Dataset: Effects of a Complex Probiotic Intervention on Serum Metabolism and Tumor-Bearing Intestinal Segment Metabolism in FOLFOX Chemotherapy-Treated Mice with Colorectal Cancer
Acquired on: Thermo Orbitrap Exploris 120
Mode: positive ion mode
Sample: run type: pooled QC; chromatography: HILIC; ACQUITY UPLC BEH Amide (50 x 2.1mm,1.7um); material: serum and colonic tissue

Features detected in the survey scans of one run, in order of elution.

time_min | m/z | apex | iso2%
3.65 | 122.081 | 3.2e5 | -
3.65 | 338.182 | 2.7e5 | -
3.65 | 314.171 | 2.6e5 | -
3.65 | 333.188 | 2.4e5 | -
3.66 | 329.218 | 1.4e6 | -
3.66 | 365.069 | 1.3e6 | -
3.68 | 161.130 | 2.7e6 | -
3.68 | 622.172 | 2.1e6 | -
3.68 | 362.095 | 1.3e6 | -
3.68 | 446.159 | 1.2e6 | -
3.69 | 88.256 | 3.0e6 | -
3.69 | 655.251 | 2.4e6 | -
3.69 | 408.642 | 1.6e6 | -
3.70 | 545.181 | 2.6e6 | -
3.70 | 71.073 | 1.7e6 | -
3.70 | 124.998 | 1.5e6 | -
3.70 | 98.986 | 1.3e6 | -
3.70 | 240.100 | 1.2e6 | -
3.70 | 98.983 | 1.2e6 | -
3.70 | 619.192 | 1.1e6 | -
3.70 | 86.096 | 1.1e6 | -
3.70 | 86.098 | 8.6e5 | -
3.70 | 166.064 | 7.0e5 | -
3.71 | 780.280 | 3.3e6 | -
3.71 | 522.203 | 3.0e6 | -
3.71 | 530.188 | 2.5e6 | -
3.71 | 261.605 | 1.4e6 | -
3.72 | 404.131 | 3.1e6 | -
3.72 | 264.040 | 2.6e6 | -
3.72 | 384.066 | 2.0e6 | -
3.72 | 386.120 | 2.0e6 | -
3.72 | 266.076 | 1.6e6 | -
3.72 | 244.094 | 1.5e6 | -
3.72 | 176.092 | 1.5e6 | -
3.72 | 189.123 | 1.2e6 | -
3.72 | 432.222 | 1.1e6 | -
3.72 | 167.010 | 6.6e5 | -
3.72 | 156.149 | 5.9e5 | -
3.73 | 473.166 | 2.0e6 | -
3.73 | 710.203 | 2.0e6 | -
3.73 | 286.150 | 1.6e6 | -
3.73 | 732.186 | 1.2e6 | -
3.73 | 302.145 | 8.0e5 | -
3.74 | 195.003 | 2.9e6 | -
3.74 | 159.076 | 2.3e6 | -
3.74 | 153.071 | 1.9e6 | -
3.74 | 712.120 | 1.4e6 | -
3.74 | 635.325 | 1.3e6 | -
3.74 | 480.155 | 1.2e6 | -
3.74 | 320.036 | 1.1e6 | -
3.74 | 318.167 | 1.0e6 | -
3.74 | 193.126 | 4.8e5 | -
3.74 | 176.992 | 3.9e5 | -
3.74 | 644.117 | 3.5e5 | -
3.74 | 264.143 | 3.4e5 | -
3.75 | 475.083 | 3.4e6 | -
3.75 | 89.055 | 2.3e6 | -
3.75 | 375.198 | 1.6e6 | -
3.75 | 107.065 | 1.4e6 | -
3.75 | 240.087 | 1.4e6 | -
3.75 | 497.064 | 1.3e6 | -
3.75 | 549.281 | 7.6e5 | -
3.75 | 149.057 | 6.1e5 | -
3.75 | 153.077 | 3.6e5 | -
3.75 | 400.255 | 3.5e5 | -
3.75 | 460.233 | 2.8e5 | -
3.76 | 578.305 | 2.6e6 | -
3.76 | 290.160 | 2.0e6 | -
3.76 | 429.062 | 1.6e6 | -
3.76 | 198.038 | 1.2e6 | -
3.76 | 276.001 | 1.1e6 | -
3.76 | 317.218 | 9.8e5 | -
3.76 | 215.139 | 8.2e5 | -
3.76 | 375.260 | 6.8e5 | -
3.76 | 435.076 | 5.8e5 | -
3.76 | 334.663 | 5.6e5 | -
3.76 | 442.277 | 5.5e5 | -
3.76 | 219.134 | 5.0e5 | -
3.76 | 666.100 | 5.0e5 | -
3.76 | 365.105 | 4.9e5 | -
3.76 | 302.208 | 4.5e5 | -
3.76 | 318.177 | 4.1e5 | -
3.76 | 388.255 | 4.0e5 | -
3.76 | 218.150 | 3.0e5 | -
3.78 | 192.024 | 3.0e6 | -
3.78 | 198.085 | 2.0e6 | -
3.78 | 361.059 | 1.0e6 | -
3.78 | 214.059 | 7.4e5 | -
3.78 | 367.073 | 7.2e5 | -
3.78 | 372.141 | 6.5e5 | -
3.78 | 242.115 | 6.2e5 | -
3.78 | 265.111 | 5.9e5 | -
3.78 | 385.129 | 5.9e5 | -
3.78 | 157.061 | 5.3e5 | -
3.78 | 181.085 | 5.2e5 | -
3.78 | 383.041 | 5.1e5 | -
3.78 | 270.119 | 5.0e5 | -
3.78 | 444.282 | 4.3e5 | -
3.78 | 345.213 | 4.2e5 | -
3.78 | 289.187 | 4.2e5 | -
3.78 | 402.246 | 4.0e5 | -
3.78 | 360.224 | 3.9e5 | -
3.78 | 207.998 | 3.8e5 | -
3.78 | 345.224 | 3.5e5 | -
3.78 | 451.045 | 3.2e5 | -
3.78 | 446.272 | 3.1e5 | -
3.78 | 437.126 | 2.8e5 | -
3.78 | 220.020 | 2.7e5 | -
3.78 | 480.257 | 2.5e5 | -
3.78 | 338.182 | 2.5e5 | -
3.78 | 169.058 | 2.3e5 | -
3.78 | 197.032 | 2.3e5 | -
3.79 | 284.160 | 1.7e6 | -
3.79 | 225.207 | 1.1e6 | -
3.79 | 249.108 | 1.1e6 | -
3.79 | 213.098 | 8.5e5 | -
3.79 | 201.087 | 8.2e5 | -
3.79 | 284.135 | 6.4e5 | -
3.79 | 227.114 | 5.9e5 | -
3.79 | 214.006 | 5.2e5 | -
3.79 | 333.059 | 4.9e5 | -
3.79 | 371.240 | 4.8e5 | -
3.79 | 221.642 | 4.5e5 | -
3.79 | 234.123 | 4.1e5 | -
3.79 | 257.125 | 3.3e5 | -
3.79 | 446.236 | 3.3e5 | -
3.79 | 404.225 | 2.7e5 | -
3.79 | 303.177 | 2.5e5 | -
3.79 | 244.129 | 2.5e5 | -
3.79 | 229.154 | 2.5e5 | -
3.79 | 191.040 | 2.4e5 | -
3.79 | 160.097 | 2.3e5 | -
3.80 | 170.092 | 1.9e6 | -
3.80 | 346.172 | 8.1e5 | -
3.80 | 203.139 | 7.8e5 | -
3.80 | 347.044 | 6.9e5 | -
3.80 | 288.130 | 6.6e5 | -
3.80 | 95.060 | 5.5e5 | -
3.80 | 255.098 | 5.3e5 | -
3.80 | 415.047 | 4.2e5 | -
3.80 | 447.725 | 4.0e5 | -
3.80 | 328.161 | 3.3e5 | -
3.80 | 177.024 | 3.3e5 | -
3.80 | 186.124 | 3.3e5 | -
3.80 | 130.097 | 3.0e5 | -
3.80 | 303.141 | 2.7e5 | -
3.80 | 369.213 | 2.6e5 | -
3.80 | 353.058 | 2.4e5 | -
3.81 | 178.009 | 2.9e6 | -
3.81 | 90.055 | 9.0e5 | -
3.81 | 349.002 | 2.7e5 | -
3.81 | 116.034 | 2.5e5 | -
3.82 | 357.008 | 1.9e6 | -
3.82 | 359.007 | 1.2e6 | -
3.82 | 376.993 | 1.1e6 | -
3.82 | 120.065 | 9.3e5 | -
3.82 | 333.028 | 8.1e5 | -
3.82 | 168.077 | 8.1e5 | -
3.82 | 378.990 | 6.1e5 | -
3.82 | 193.983 | 6.1e5 | -
3.82 | 602.308 | 5.9e5 | -
3.82 | 252.073 | 5.7e5 | -
3.82 | 88.039 | 5.4e5 | -
3.82 | 176.066 | 4.3e5 | -
3.82 | 245.124 | 4.0e5 | -
3.82 | 84.081 | 3.1e5 | -
3.82 | 288.228 | 3.1e5 | -
3.82 | 206.152 | 2.6e5 | -
3.82 | 336.165 | 2.5e5 | -
3.82 | 370.984 | 2.5e5 | -
3.82 | 231.134 | 2.3e5 | -
3.83 | 283.165 | 2.5e6 | -
3.83 | 174.087 | 2.1e6 | -
3.83 | 116.070 | 1.7e6 | -
3.83 | 314.171 | 1.5e6 | -
3.83 | 134.081 | 1.2e6 | -
3.83 | 271.165 | 6.6e5 | -
3.83 | 357.213 | 5.5e5 | -
3.83 | 231.098 | 4.7e5 | -
3.83 | 350.016 | 3.3e5 | -
3.83 | 133.080 | 3.1e5 | -
3.83 | 129.066 | 3.0e5 | -
3.83 | 288.166 | 2.9e5 | -
3.83 | 215.964 | 2.6e5 | -
3.83 | 123.055 | 2.2e5 | -
3.84 | 162.076 | 1.5e6 | -
3.84 | 740.877 | 7.7e5 | -
3.84 | 199.990 | 6.8e5 | -
3.84 | 175.108 | 6.5e5 | -
3.84 | 387.140 | 4.1e5 | -
3.84 | 218.125 | 3.4e5 | -
3.84 | 416.226 | 3.3e5 | -
3.84 | 178.993 | 2.7e5 | -
3.85 | 331.209 | 3.1e6 | 9
3.85 | 220.118 | 1.6e6 | -
3.85 | 258.144 | 1.2e6 | -
3.85 | 430.205 | 1.0e6 | -
3.85 | 303.130 | 1.0e6 | -
3.85 | 156.102 | 8.6e5 | -
3.85 | 324.097 | 8.4e5 | -
